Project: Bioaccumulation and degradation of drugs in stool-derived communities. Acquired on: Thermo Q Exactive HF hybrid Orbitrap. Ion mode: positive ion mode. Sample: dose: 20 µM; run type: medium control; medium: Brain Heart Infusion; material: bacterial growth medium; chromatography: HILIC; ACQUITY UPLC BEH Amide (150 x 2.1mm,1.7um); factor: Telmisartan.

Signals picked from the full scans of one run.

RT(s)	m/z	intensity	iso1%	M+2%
175	378.1508	7.5e5	-	-
175	389.1669	6.6e5	-	-
175	666.6626	6.6e5	-	-
175	277.6564	5.4e5	-	-
175	171.1128	5.3e5	-	-
175	476.2717	5.1e5	-	-
175	395.2041	4.8e5	-	-
175	197.0923	4.4e5	-	-
175	431.2140	4.4e5	-	-
175	392.1661	4.4e5	-	-
175	381.1507	4.2e5	-	-
175	143.6075	4.2e5	-	-
175	762.4158	4.2e5	-	-
175	633.3452	3.7e5	-	-
176	364.0653	3.4e6	-	-
176	136.5896	2.9e6	-	-
176	589.3098	8.9e5	97	-
176	404.2504	8.6e5	-	-
176	361.2082	8.3e5	-	-
176	152.0568	8.1e5	-	-
176	400.7188	8.1e5	-	-
176	436.2402	7.8e5	-	-
176	440.2380	6.6e5	-	-
176	380.2031	6.3e5	-	-
176	195.1235	5.5e5	-	-
176	376.2272	5.5e5	-	-
176	445.2766	4.1e5	-	-
176	213.1346	3.8e5	-	-
176	446.7358	3.7e5	-	-
176	272.1718	4.2e6	17	-
176	157.0743	3.2e6	-	-
176	234.1085	3.0e6	8	-
176	476.1991	2.9e6	-	-
176	446.2608	2.7e6	23	-
176	361.2197	1.1e6	-	-
176	261.1193	1.1e6	-	-
176	696.0078	1.0e6	-	-
176	95.0607	1.0e6	-	-
176	83.0608	1.0e6	-	-
176	221.0768	9.1e5	-	-
176	251.1917	8.7e5	-	-
176	93.0451	8.5e5	-	-
176	334.1802	7.2e5	-	-
176	408.2343	6.6e5	-	-
176	342.1775	6.2e5	-	-
176	421.1873	5.3e5	-	-
176	533.2941	4.2e5	-	-
177	84.0809	4.3e6	-	-
177	260.1718	1.5e6	-	-
177	675.2831	1.4e6	-	-
177	400.2306	1.4e6	-	-
177	414.2462	1.1e6	-	-
177	193.0819	1.0e6	-	-
177	290.2075	8.2e5	-	-
177	70.0655	7.3e5	-	-
177	272.1899	6.7e5	-	-
177	123.0555	4.5e5	-	-
177	111.0555	4.3e5	-	-
177	158.0924	3.2e6	-	-
177	257.1973	1.8e6	-	-
177	175.7696	1.6e6	-	-
177	675.3301	1.5e6	29	-
177	174.4718	1.5e6	-	-
177	252.1344	1.2e6	-	-
177	322.7081	1.0e6	-	-
177	315.7129	1.0e6	-	-
177	427.2300	9.8e5	-	-
177	734.8716	8.9e5	-	-
177	114.1028	7.1e5	-	-
177	258.1870	6.7e5	-	-
177	265.2388	6.3e5	-	-
177	517.2742	6.1e5	-	-
177	457.2772	2.3e6	-	-
177	582.3018	1.4e6	54	-
177	336.1400	1.4e6	-	-
177	695.6727	1.3e6	39	-
177	174.1350	1.0e6	-	-
177	438.7363	1.0e6	-	-
177	315.2028	9.3e5	-	-
177	432.2445	8.6e5	-	-
177	181.1566	7.6e5	-	-
177	388.2307	6.9e5	-	-
177	371.6630	5.7e5	-	-
177	275.1791	5.4e5	-	-
177	575.3080	5.3e5	-	-
177	440.2141	4.3e5	-	-
178	263.0872	2.5e6	-	-
178	293.2184	2.3e6	-	-
178	577.2468	1.9e6	-	-
178	101.1076	1.3e6	-	-
178	302.5224	1.1e6	-	-
178	669.3516	1.1e6	60	-
178	147.6135	9.5e5	-	-
178	329.1934	8.1e5	-	-
178	611.3034	6.9e5	55	-
178	146.6120	5.6e5	-	-
178	144.1019	5.4e5	-	-
178	147.6168	4.9e5	-	-
178	398.2406	4.4e5	-	-
178	345.2133	3.9e5	-	-
